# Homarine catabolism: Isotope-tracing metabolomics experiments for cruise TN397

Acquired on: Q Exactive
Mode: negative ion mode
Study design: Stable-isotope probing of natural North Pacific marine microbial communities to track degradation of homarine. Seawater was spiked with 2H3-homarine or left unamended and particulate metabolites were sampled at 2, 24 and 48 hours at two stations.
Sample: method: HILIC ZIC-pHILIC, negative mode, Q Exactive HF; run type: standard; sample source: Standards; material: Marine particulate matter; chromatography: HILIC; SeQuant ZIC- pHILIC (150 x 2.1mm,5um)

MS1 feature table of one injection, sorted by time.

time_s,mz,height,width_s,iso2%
1181,109.9410,7.6e4,42,-
1182,205.1595,4.6e4,20,-
1182,199.0736,4.5e4,24,-
1183,135.9442,4.5e5,48,-
1183,61.0013,2.5e5,5,-
1183,139.9373,3.7e4,7,-
1184,208.9496,5.6e4,20,-
1184,108.0322,3.9e4,9,-
1184,194.0567,3.8e4,8,-
1185,117.9277,4.5e4,14,-
1186,96.9687,3.7e5,141,-
1186,131.0817,5.7e4,27,-
1186,217.0727,4.3e4,23,-
1187,107.0240,5.0e5,31,-
1187,124.0506,4.6e5,101,-
1187,153.0297,5.8e4,162,-
1187,123.0383,5.4e4,31,-
1187,136.0143,4.5e4,27,-
1187,109.0033,4.1e4,19,-
1188,137.9397,1.7e5,51,-
1188,68.0242,4.6e4,7,-
1188,100.9982,3.7e4,7,-
1189,61.0270,9.1e4,25,-
1189,169.0513,7.4e4,12,-
1189,66.0166,6.5e4,25,-
1189,229.0844,5.5e4,28,-
1189,134.0544,5.1e4,14,-
1189,207.9530,4.8e4,15,-
1189,188.0937,4.0e4,8,-
1189,211.0736,5.1e4,15,-
1189,102.9876,5.0e4,7,-
1189,256.9467,4.8e4,20,-
1189,61.0431,4.8e4,11,-
1190,173.1038,2.8e5,23,-
1190,61.0368,6.9e4,15,-
1190,127.0140,5.3e4,13,-
1190,227.0576,4.0e4,9,-
1191,111.0553,4.3e5,171,-
1191,103.0390,2.2e5,61,-
1191,102.0549,5.8e4,71,-
1191,168.0407,4.8e4,10,-
1191,125.0539,3.6e4,11,-
1192,200.0574,6.5e4,143,-
1192,155.0356,6.0e4,51,-
1192,125.0711,5.7e4,17,-
1192,99.0553,5.7e4,74,-
1193,118.0400,5.2e5,157,-
1193,121.0509,4.5e5,204,-
1193,107.0369,8.5e4,8,-
1193,172.0510,6.7e4,43,-
1193,158.0716,6.3e4,92,-
1193,213.0892,5.8e4,20,-
1193,185.0464,5.6e4,16,-
1193,167.0568,5.2e4,23,-
1193,146.0464,4.9e4,7,-
1193,139.0616,4.8e4,20,-
1193,255.1001,4.6e4,7,-
1193,164.0570,4.6e4,25,-
1193,203.0571,4.4e4,22,-
1193,164.0653,4.3e4,12,-
1193,230.1046,3.7e4,6,-
1194,158.0545,4.4e4,20,-
1194,92.0130,4.3e4,26,-
1194,199.0736,4.1e4,8,-
1195,225.0892,6.8e4,111,-
1195,118.0037,4.8e4,20,-
1196,170.0466,5.2e4,14,-
1196,218.0679,3.9e4,16,-
1197,61.0271,9.7e4,20,-
1197,272.9245,5.5e4,18,-
1197,93.0002,5.1e4,13,-
1198,176.0572,6.6e4,35,-
1198,93.0195,5.1e4,42,-
1198,121.0591,5.0e4,50,-
1198,243.0999,4.3e4,30,-
1199,115.0754,3.1e5,62,-
1200,102.0186,5.3e4,37,-
1200,207.0884,4.7e4,12,-
1200,68.0243,4.1e4,12,-
1200,124.0394,3.7e4,8,-
1201,141.0660,6.3e4,125,-
1201,176.0824,6.1e4,75,-
1201,113.0233,3.6e4,6,-
1203,61.0011,3.6e5,14,-
1203,220.0837,4.7e4,16,-
1203,100.9982,4.7e4,9,-
1203,119.0434,4.3e4,11,-
1203,152.0822,4.2e4,11,-
1203,139.0615,4.2e4,7,-
1203,93.0003,3.8e4,8,-
1204,190.0618,5.6e4,25,-
1204,132.0387,5.6e4,26,-
1204,168.0771,4.8e4,8,-
1204,192.0775,4.8e4,13,-
1205,89.9797,3.9e4,13,-
1206,69.0163,5.9e4,14,-
1206,199.0734,4.1e4,19,-
1206,82.0481,4.0e4,14,-
1207,112.0505,5.0e4,26,-
1207,108.0323,4.8e4,11,-
